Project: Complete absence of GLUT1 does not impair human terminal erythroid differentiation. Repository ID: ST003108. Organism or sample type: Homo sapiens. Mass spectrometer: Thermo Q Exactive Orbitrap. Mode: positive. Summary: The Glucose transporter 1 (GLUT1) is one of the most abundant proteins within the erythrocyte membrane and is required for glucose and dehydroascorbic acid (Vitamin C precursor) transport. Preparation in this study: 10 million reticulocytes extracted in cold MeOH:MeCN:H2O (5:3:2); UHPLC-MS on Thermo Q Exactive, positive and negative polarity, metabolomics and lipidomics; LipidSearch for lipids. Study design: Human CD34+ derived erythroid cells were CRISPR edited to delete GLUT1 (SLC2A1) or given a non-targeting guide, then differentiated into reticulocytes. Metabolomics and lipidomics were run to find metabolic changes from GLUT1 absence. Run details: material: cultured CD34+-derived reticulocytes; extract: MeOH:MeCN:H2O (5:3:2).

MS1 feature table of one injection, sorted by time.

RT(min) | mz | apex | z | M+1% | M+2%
1.49 | 125.9864 | 9.3e4 | - | - | -
1.49 | 200.9722 | 4.5e4 | - | - | -
1.49 | 137.9868 | 3.4e4 | - | - | -
1.49 | 221.0919 | 1.6e4 | - | - | -
1.49 | 103.0871 | 1.1e4 | - | - | -
1.49 | 239.1487 | 8.5e3 | - | - | -
1.50 | 139.9821 | 3.0e5 | - | - | -
1.50 | 142.1106 | 3.3e4 | - | - | -
1.50 | 164.9300 | 1.2e4 | - | - | -
1.50 | 464.1304 | 1.0e4 | - | - | -
1.50 | 230.9639 | 1.0e4 | - | - | -
1.50 | 200.0786 | 1.0e4 | - | - | -
1.50 | 184.1445 | 8.8e3 | - | - | -
1.50 | 138.0662 | 8.6e3 | - | - | -
1.50 | 119.0818 | 8.1e3 | - | - | -
1.50 | 258.0735 | 7.0e3 | - | - | -
1.51 | 162.9980 | 1.1e5 | - | - | -
1.51 | 279.0908 | 2.6e4 | - | - | -
1.51 | 267.1564 | 1.5e4 | - | - | -
1.51 | 167.0127 | 1.3e4 | - | - | -
1.51 | 628.1938 | 1.3e4 | 1 | 58 | -
1.51 | 144.1382 | 1.2e4 | - | - | -
1.51 | 199.1692 | 1.2e4 | - | - | -
1.51 | 164.9950 | 9.5e3 | - | - | -
1.52 | 187.0938 | 2.3e4 | - | - | -
1.52 | 299.0789 | 9.5e3 | - | - | -
1.52 | 110.5222 | 8.8e3 | - | - | -
1.52 | 103.0507 | 8.2e3 | - | - | -
1.52 | 97.9919 | 7.6e3 | - | - | -
1.52 | 100.0874 | 7.1e3 | - | - | -
1.52 | 87.5063 | 1.1e4 | - | - | -
1.52 | 555.1755 | 6.8e3 | - | - | -
1.53 | 243.1701 | 1.4e4 | - | - | -
1.54 | 156.0420 | 1.1e4 | - | - | -
1.54 | 137.0823 | 9.4e3 | - | - | -
1.55 | 208.9436 | 1.2e4 | - | - | -
1.55 | 149.9529 | 9.7e3 | - | - | -
1.55 | 82.0659 | 9.1e3 | - | - | -
1.55 | 429.0883 | 7.5e3 | - | - | -
1.55 | 652.0527 | 7.4e3 | - | - | -
1.55 | 137.0597 | 7.3e3 | - | - | -
1.55 | 195.1376 | 6.6e3 | - | - | -
1.56 | 116.9664 | 4.6e4 | - | - | -
1.56 | 143.9967 | 1.7e4 | - | - | -
1.56 | 98.9561 | 1.4e4 | - | - | -
1.56 | 217.9599 | 1.2e4 | - | - | -
1.56 | 303.1992 | 1.2e4 | - | - | -
1.56 | 90.9483 | 9.6e3 | - | - | -
1.56 | 155.0702 | 9.2e3 | - | - | -
1.57 | 100.0762 | 8.1e4 | - | - | -
1.57 | 195.1007 | 1.2e4 | - | - | -
1.57 | 70.0741 | 8.2e3 | - | - | -
1.58 | 121.0287 | 7.8e3 | - | - | -
1.59 | 289.9658 | 2.0e4 | - | - | -
1.59 | 301.4738 | 1.3e4 | - | - | -
1.59 | 227.2004 | 1.2e4 | - | - | -
1.59 | 134.0448 | 9.9e3 | - | - | -
1.59 | 146.9612 | 8.3e3 | - | - | -
1.59 | 384.9669 | 8.2e3 | - | - | -
1.60 | 224.1279 | 1.6e5 | 1 | 16 | -
1.60 | 130.9665 | 1.3e5 | - | - | -
1.60 | 341.0029 | 5.0e4 | - | - | -
1.60 | 156.9659 | 2.8e4 | - | - | -
1.60 | 176.9718 | 2.8e4 | - | - | -
1.60 | 135.9453 | 2.4e4 | - | - | -
1.60 | 89.9405 | 2.0e4 | - | - | -
1.60 | 333.5692 | 1.9e4 | - | - | -
1.60 | 236.9384 | 1.8e4 | - | - | -
1.60 | 145.9296 | 1.5e4 | - | - | -
1.60 | 164.9205 | 1.3e4 | - | - | -
1.60 | 128.1071 | 8.8e3 | - | - | -
1.60 | 157.9737 | 8.5e3 | - | - | -
1.60 | 217.0658 | 8.5e3 | - | - | -
1.60 | 142.9386 | 7.2e3 | - | - | -
1.61 | 148.9770 | 4.5e4 | - | - | -
1.61 | 99.0142 | 3.9e4 | - | - | -
1.61 | 606.9192 | 2.1e4 | - | - | -
1.61 | 139.0502 | 1.3e4 | - | - | -
1.61 | 126.9555 | 1.3e4 | - | - | -
1.62 | 508.1882 | 1.1e4 | - | - | -
1.62 | 152.0473 | 1.0e4 | - | - | -
1.62 | 759.2213 | 1.0e4 | - | - | -
1.62 | 97.0101 | 9.8e3 | - | - | -
1.62 | 89.0716 | 9.8e3 | - | - | -
1.63 | 128.9509 | 1.8e5 | - | - | -
1.63 | 258.0604 | 2.8e4 | - | - | -
1.63 | 163.9401 | 2.5e4 | - | - | -
1.63 | 112.9562 | 2.0e4 | - | - | -
1.63 | 309.0944 | 1.4e4 | - | - | -
1.63 | 301.1407 | 1.2e4 | - | - | -
1.63 | 107.9508 | 1.2e4 | - | - | -
1.63 | 87.5063 | 1.1e4 | - | - | -
1.63 | 197.1535 | 9.0e3 | - | - | -
1.64 | 186.9561 | 1.1e5 | - | - | -
1.64 | 131.9743 | 7.2e4 | - | - | -
1.64 | 167.0554 | 2.6e4 | - | - | -
1.64 | 324.0810 | 2.3e4 | - | - | -
1.64 | 117.9350 | 2.3e4 | - | - | -
1.64 | 266.9662 | 2.0e4 | - | - | -
1.64 | 182.1176 | 1.7e4 | - | - | -
1.64 | 88.1128 | 1.5e4 | - | - | -
1.64 | 140.1070 | 1.4e4 | - | - | -
1.64 | 595.1354 | 1.2e4 | - | - | -
1.64 | 141.0658 | 1.1e4 | - | - | -
1.64 | 280.1621 | 8.1e3 | - | - | -
1.64 | 133.1013 | 7.8e3 | - | - | -
1.65 | 210.1124 | 9.3e4 | - | - | -
1.65 | 102.1283 | 5.7e4 | - | - | -
1.65 | 171.9929 | 2.5e4 | - | - | -
1.65 | 161.9696 | 2.1e4 | - | - | -
1.65 | 218.1749 | 1.6e4 | - | - | -
1.65 | 197.0596 | 1.2e4 | - | - | -
1.65 | 86.5063 | 1.4e4 | - | - | -
1.66 | 240.1804 | 2.8e5 | 1 | 11 | -
1.66 | 178.1226 | 2.8e5 | - | - | -
1.66 | 247.1664 | 2.3e5 | - | - | -
1.66 | 485.3582 | 1.7e5 | - | - | -
1.66 | 202.1074 | 1.2e5 | - | - | -
1.66 | 173.0783 | 5.8e4 | - | - | -
1.66 | 184.0969 | 5.6e4 | - | - | -
1.66 | 231.0839 | 5.2e4 | - | - | -
1.66 | 206.1387 | 4.7e4 | - | - | -
1.66 | 380.1485 | 4.3e4 | - | - | -
1.66 | 258.0737 | 3.7e4 | - | - | -
1.66 | 192.1595 | 3.4e4 | - | - | -
1.66 | 233.0785 | 3.3e4 | - | - | -
1.66 | 116.1437 | 3.0e4 | - | - | -
1.66 | 212.1491 | 2.9e4 | - | - | -
1.66 | 208.1333 | 2.8e4 | - | - | -
1.66 | 297.1152 | 1.6e4 | - | - | -
1.66 | 118.9676 | 1.4e4 | - | - | -
1.66 | 151.9374 | 1.0e4 | - | - | -
1.67 | 230.1401 | 7.7e4 | - | - | -
1.67 | 233.1496 | 5.2e4 | - | - | -
1.67 | 162.0761 | 4.4e4 | - | - | -
1.67 | 236.1280 | 3.2e4 | - | - | -
1.67 | 295.1192 | 2.3e4 | - | - | -
1.67 | 114.9673 | 2.2e4 | - | - | -
1.67 | 165.1133 | 2.0e4 | - | - | -
1.68 | 709.7911 | 3.0e5 | - | - | -
1.68 | 585.3744 | 2.8e5 | - | - | -
1.68 | 290.1889 | 2.7e5 | - | - | -
1.68 | 710.2207 | 2.6e5 | - | - | -
1.68 | 116.0710 | 2.2e5 | - | - | -
1.68 | 827.7550 | 2.1e5 | 1 | 77 | -
1.68 | 710.3639 | 1.7e5 | - | - | -
1.68 | 621.3184 | 1.5e5 | - | - | -
1.68 | 102.1157 | 1.3e5 | - | - | -
1.68 | 709.6474 | 1.2e5 | - | - | -
1.68 | 621.4438 | 1.2e5 | - | - | -
1.68 | 710.5072 | 1.1e5 | - | - | -
1.68 | 77.9995 | 1.1e5 | - | - | -
1.68 | 201.1096 | 8.6e4 | - | - | -
1.68 | 85.5911 | 7.9e4 | - | - | -
1.68 | 193.1386 | 5.4e4 | - | - | -
1.68 | 196.0970 | 4.5e4 | - | - | -
1.68 | 204.2203 | 4.2e4 | - | - | -
1.68 | 120.0811 | 4.1e4 | - | - | -
1.68 | 192.1382 | 3.5e4 | - | - | -
1.68 | 225.2050 | 3.2e4 | - | - | -
1.68 | 250.1436 | 3.0e4 | - | - | -
1.68 | 189.1234 | 2.9e4 | - | - | -
1.68 | 181.0721 | 2.8e4 | - | - | -
1.68 | 304.1502 | 2.5e5 | - | - | -
1.68 | 71.0739 | 1.7e5 | - | - | -
1.68 | 271.1777 | 1.2e5 | - | - | -
1.68 | 157.0836 | 1.2e5 | - | - | -
1.68 | 229.1547 | 8.7e4 | - | - | -
1.68 | 170.0813 | 8.2e4 | - | - | -
1.68 | 72.0817 | 6.9e4 | - | - | -
1.68 | 223.4875 | 6.7e4 | - | - | -
1.68 | 79.5871 | 5.3e4 | - | - | -
1.68 | 175.0967 | 4.7e4 | - | - | -
1.68 | 94.1042 | 4.7e4 | - | - | -
1.68 | 445.1385 | 4.5e4 | - | - | -
1.68 | 122.0968 | 3.8e4 | - | - | -
1.68 | 392.1483 | 3.6e4 | - | - | -
1.68 | 122.0274 | 3.6e4 | - | - | -
1.68 | 166.0865 | 3.4e4 | - | - | -
1.68 | 150.1278 | 3.1e4 | - | - | -
1.68 | 215.2232 | 1.8e4 | - | - | -
1.68 | 102.6174 | 1.8e4 | - | - | -
1.69 | 294.8611 | 3.0e5 | - | - | -
1.69 | 133.0862 | 2.6e5 | - | - | -
1.69 | 109.1017 | 2.6e5 | - | - | -
1.69 | 315.1339 | 2.1e5 | - | - | -
1.69 | 144.0810 | 2.0e5 | - | - | -
1.69 | 118.0656 | 1.8e5 | - | - | -
1.69 | 84.0815 | 1.6e5 | - | - | -
1.69 | 176.0742 | 1.4e5 | - | - | -
1.69 | 275.1099 | 1.3e5 | - | - | -
1.69 | 130.0654 | 1.2e5 | - | - | -
1.69 | 343.1991 | 1.0e5 | - | - | -
1.69 | 71.0300 | 1.0e5 | - | - | -
1.69 | 654.2076 | 9.9e4 | - | - | -
1.69 | 177.1123 | 9.2e4 | - | - | -
1.69 | 89.0604 | 7.9e4 | - | - | -
1.69 | 200.0919 | 7.8e4 | - | - | -
1.69 | 276.1808 | 7.0e4 | - | - | -
1.69 | 185.1147 | 6.4e4 | - | - | -
1.69 | 128.0194 | 5.8e4 | - | - | -
1.69 | 151.0966 | 5.5e4 | - | - | -
1.69 | 132.1021 | 5.4e4 | - | - | -
1.69 | 82.0146 | 5.4e4 | - | - | -
1.69 | 241.1536 | 4.0e4 | - | - | -
1.69 | 86.0972 | 3.8e4 | - | - | -
1.69 | 143.0720 | 3.6e4 | - | - | -
1.69 | 90.0090 | 3.6e4 | - | - | -
1.69 | 100.0249 | 2.5e4 | - | - | -
1.69 | 160.0963 | 2.5e4 | - | - | -
1.70 | 231.1706 | 2.2e5 | - | - | -
1.70 | 231.1204 | 1.6e5 | - | - | -
1.70 | 73.5327 | 1.6e5 | - | - | -
1.70 | 110.0091 | 8.9e4 | - | - | -
1.70 | 226.0712 | 6.3e4 | - | - | -
1.70 | 83.0383 | 6.2e4 | - | - | -
1.70 | 151.0354 | 6.2e4 | - | - | -
1.70 | 111.0446 | 6.1e4 | - | - | -
1.70 | 83.5367 | 6.0e4 | - | - | -
1.70 | 83.0396 | 3.5e4 | - | - | -
1.70 | 83.0500 | 2.0e4 | - | - | -
1.70 | 169.9773 | 1.7e4 | - | - | -
1.71 | 319.1367 | 2.7e5 | - | - | -
1.71 | 152.0708 | 1.5e5 | - | - | -
1.71 | 140.0708 | 1.3e5 | - | - | -
1.71 | 195.0766 | 1.2e5 | - | - | -
1.71 | 151.0243 | 5.3e4 | - | - | -
1.71 | 180.1022 | 4.5e4 | - | - | -
1.71 | 197.0783 | 3.0e4 | - | - | -
1.71 | 381.2597 | 2.2e4 | - | - | -
1.71 | 347.1238 | 3.0e5 | 1 | 15 | -
1.71 | 202.1802 | 1.6e5 | - | - | -
1.71 | 209.1384 | 1.2e5 | - | - | -
1.71 | 135.1018 | 9.0e4 | - | - | -
1.71 | 266.1136 | 8.4e4 | - | - | -
1.71 | 143.1068 | 7.4e4 | - | - | -
1.71 | 183.0990 | 6.3e4 | - | - | -
1.71 | 110.0606 | 4.3e4 | - | - | -
1.72 | 225.1098 | 2.2e5 | - | - | -
1.72 | 167.1068 | 1.4e5 | - | - | -
1.72 | 357.2144 | 1.4e5 | - | - | -
1.72 | 160.0428 | 1.3e5 | - | - | -
1.72 | 99.0811 | 9.6e4 | - | - | -
1.72 | 240.1231 | 8.9e4 | - | - | -
1.72 | 210.0762 | 8.7e4 | - | - | -
1.72 | 80.0503 | 7.9e4 | - | - | -
1.72 | 156.1021 | 6.6e4 | - | - | -
1.72 | 608.2020 | 6.2e4 | - | - | -
1.72 | 168.0657 | 6.0e4 | - | - | -
1.72 | 99.0142 | 5.3e4 | - | - | -
1.72 | 112.0762 | 2.3e4 | - | - | -
1.73 | 113.0602 | 2.8e5 | - | - | -
1.73 | 464.2063 | 1.5e5 | - | - | -
1.73 | 308.0909 | 1.4e5 | - | - | -
1.73 | 253.1645 | 1.3e5 | - | - | -
1.73 | 228.0868 | 1.1e5 | - | - | -
1.73 | 245.1359 | 9.6e4 | - | - | -
1.73 | 144.0656 | 8.7e4 | - | - | -
1.73 | 258.0972 | 8.4e4 | - | - | -
1.73 | 223.1540 | 6.8e4 | - | - | -
1.73 | 441.1439 | 5.9e4 | - | - | -
1.73 | 322.1762 | 5.3e4 | - | - | -
1.73 | 197.1286 | 4.3e4 | - | - | -
1.73 | 167.0340 | 3.9e4 | - | - | -
1.73 | 275.1465 | 3.9e4 | - | - | -
1.73 | 139.0390 | 3.6e4 | - | - | -
1.73 | 255.0585 | 3.1e4 | - | - | -
1.73 | 143.0395 | 2.8e4 | - | - | -
1.73 | 151.0753 | 2.6e4 | - | - | -
1.73 | 199.9877 | 2.3e4 | - | - | -
1.73 | 253.1045 | 2.0e4 | - | - | -
1.73 | 137.0595 | 1.8e4 | - | - | -
1.73 | 82.0659 | 1.8e4 | - | - | -
1.74 | 159.0837 | 2.4e5 | 1 | 9 | -
1.74 | 608.3852 | 2.0e5 | - | - | -
1.74 | 326.7093 | 1.8e5 | - | - | -
1.74 | 198.0762 | 1.4e5 | - | - | -
1.74 | 269.1284 | 1.0e5 | - | - | -
1.74 | 606.3693 | 9.9e4 | 2 | 57 | -
1.74 | 584.3564 | 9.9e4 | - | - | -
1.74 | 199.0752 | 8.4e4 | - | - | -
1.74 | 267.1802 | 7.4e4 | - | - | -
1.74 | 333.1442 | 3.8e4 | - | - | -
1.74 | 386.1363 | 3.8e4 | - | - | -
1.74 | 167.0701 | 2.5e4 | - | - | -
1.74 | 370.7355 | 1.6e5 | - | - | -
1.74 | 379.2487 | 1.5e5 | - | - | -
1.74 | 340.2092 | 1.4e5 | - | - | -
1.74 | 357.2356 | 1.4e5 | - | - | -
1.74 | 304.2117 | 5.9e4 | - | - | -
1.74 | 189.1486 | 4.5e4 | - | - | -
1.75 | 210.1101 | 3.0e5 | - | - | -
1.75 | 170.1176 | 2.8e5 | - | - | -
1.75 | 149.0233 | 2.2e5 | - | - | -
1.75 | 193.1436 | 1.9e5 | - | - | -
1.75 | 434.1955 | 1.6e5 | - | - | -
1.75 | 478.2218 | 1.5e5 | - | - | -
1.75 | 171.1380 | 1.3e5 | - | - | -
1.75 | 213.1096 | 1.2e5 | - | - | -
1.75 | 91.0397 | 1.2e5 | - | - | -
1.75 | 142.1227 | 1.0e5 | - | - | -
1.75 | 423.2749 | 9.0e4 | - | - | -
1.75 | 404.2430 | 8.4e4 | - | - | -
1.75 | 462.1904 | 8.2e4 | - | - | -
1.75 | 208.0604 | 8.0e4 | - | - | -
1.75 | 188.1281 | 7.3e4 | - | - | -
1.75 | 117.0914 | 6.4e4 | - | - | -
1.75 | 223.0939 | 6.2e4 | - | - | -
1.75 | 752.9883 | 6.1e4 | - | - | -
1.75 | 459.2563 | 4.1e4 | - | - | -
1.75 | 89.0027 | 2.2e4 | - | - | -
1.76 | 129.0912 | 2.9e5 | - | - | -
1.76 | 90.5266 | 2.5e5 | - | - | -
1.76 | 118.0323 | 1.2e5 | - | - | -
1.76 | 251.1253 | 1.2e5 | - | - | -
1.76 | 102.0919 | 1.1e5 | - | - | -
1.76 | 212.1645 | 1.0e5 | - | - | -
1.76 | 377.1341 | 7.1e4 | - | - | -
1.76 | 363.2375 | 6.4e4 | - | - | -
1.76 | 303.1780 | 5.5e4 | - | - | -
1.76 | 88.0050 | 5.3e4 | - | - | -
1.76 | 363.1186 | 3.9e4 | - | - | -
1.76 | 239.1753 | 3.7e4 | - | - | -
1.76 | 185.0810 | 3.2e4 | - | - | -
1.76 | 99.5317 | 2.2e4 | - | - | -
1.76 | 211.1692 | 1.7e4 | - | - | -
1.77 | 201.1597 | 2.9e5 | - | - | -
1.77 | 154.0863 | 1.5e5 | - | - | -
1.77 | 83.0863 | 9.8e4 | - | - | -
1.77 | 243.1216 | 4.7e4 | - | - | -
1.77 | 202.1258 | 2.2e4 | - | - | -
1.77 | 265.1044 | 1.9e4 | - | - | -
1.77 | 195.1001 | 1.9e4 | - | - | -
1.77 | 122.5474 | 1.8e4 | - | - | -
1.78 | 123.1171 | 2.5e5 | - | - | -
1.78 | 213.1418 | 2.1e5 | - | - | -
1.78 | 204.1054 | 1.8e5 | - | - | -
1.78 | 385.2194 | 1.4e5 | - | - | -
1.78 | 107.0860 | 1.1e5 | - | - | -
1.78 | 285.1307 | 1.0e5 | - | - | -
1.78 | 377.0452 | 9.8e4 | - | - | -
1.78 | 383.1210 | 9.5e4 | - | - | -
1.78 | 194.0813 | 8.7e4 | - | - | -
1.78 | 319.1286 | 8.1e4 | - | - | -
1.78 | 474.6756 | 7.2e4 | - | - | -
1.78 | 157.0861 | 5.8e4 | - | - | -
1.78 | 227.1275 | 5.7e4 | - | - | -
1.78 | 125.0600 | 5.7e4 | - | - | -
1.78 | 136.0758 | 5.6e4 | - | - | -
1.78 | 150.0551 | 5.0e4 | - | - | -
1.78 | 209.0783 | 4.1e4 | - | - | -
1.78 | 267.1201 | 3.9e4 | - | - | -
1.78 | 341.1108 | 3.5e4 | - | - | -
1.78 | 164.0706 | 3.1e4 | - | - | -
1.78 | 91.0550 | 2.3e4 | - | - | -
1.78 | 124.0760 | 2.8e5 | - | - | -
1.78 | 94.0458 | 2.1e5 | 1 | 10 | -
1.78 | 183.1018 | 1.1e5 | - | - | -
1.78 | 110.5222 | 1.1e5 | - | - | -
1.78 | 396.2379 | 9.7e4 | - | - | -
1.78 | 378.1386 | 7.4e4 | - | - | -
1.78 | 257.1675 | 6.9e4 | - | - | -
1.78 | 302.1022 | 6.9e4 | - | - | -
1.78 | 169.0860 | 6.6e4 | - | - | -
1.78 | 143.1067 | 6.1e4 | - | - | -
1.78 | 116.1074 | 5.5e4 | - | - | -
1.78 | 255.1202 | 4.6e4 | - | - | -
1.78 | 161.0962 | 4.0e4 | - | - | -
1.78 | 209.1151 | 3.7e4 | - | - | -
1.78 | 167.0129 | 3.3e4 | - | - | -
1.78 | 239.1259 | 3.2e4 | - | - | -
1.78 | 126.0916 | 2.6e4 | - | - | -
1.78 | 101.0115 | 2.4e4 | - | - | -
1.78 | 181.0864 | 2.3e4 | - | - | -
1.78 | 325.1618 | 2.3e4 | - | - | -
1.78 | 116.9623 | 2.1e4 | - | - | -
1.78 | 143.0703 | 2.0e4 | - | - | -
1.78 | 178.0863 | 1.9e4 | - | - | -
1.78 | 90.0920 | 1.8e4 | - | - | -
1.78 | 178.1227 | 1.8e4 | - | - | -
1.78 | 84.9605 | 1.5e4 | - | - | -
1.79 | 155.1067 | 2.0e5 | - | - | -
1.79 | 247.1076 | 1.3e5 | - | - | -
1.79 | 81.5214 | 1.3e5 | - | - | -
1.79 | 160.0427 | 1.2e5 | - | - | -
1.79 | 469.1233 | 8.2e4 | 2 | 58 | -
1.79 | 100.0145 | 7.0e4 | - | - | -
1.79 | 196.0605 | 6.6e4 | - | - | -
1.79 | 97.5149 | 5.4e4 | - | - | -
1.79 | 184.1333 | 4.9e4 | - | - | -
1.79 | 100.0118 | 4.1e4 | - | - | -
1.79 | 179.1067 | 4.0e4 | - | - | -
1.79 | 97.1018 | 3.9e4 | - | - | -
1.79 | 174.9534 | 3.5e4 | - | - | -
1.79 | 110.1050 | 3.4e4 | - | - | -
1.79 | 185.1536 | 3.3e4 | - | - | -
1.79 | 115.0773 | 2.6e4 | - | - | -
1.79 | 133.9747 | 2.6e4 | - | - | -
1.79 | 102.5361 | 2.2e4 | - | - | -
1.79 | 96.5154 | 2.1e4 | - | - | -
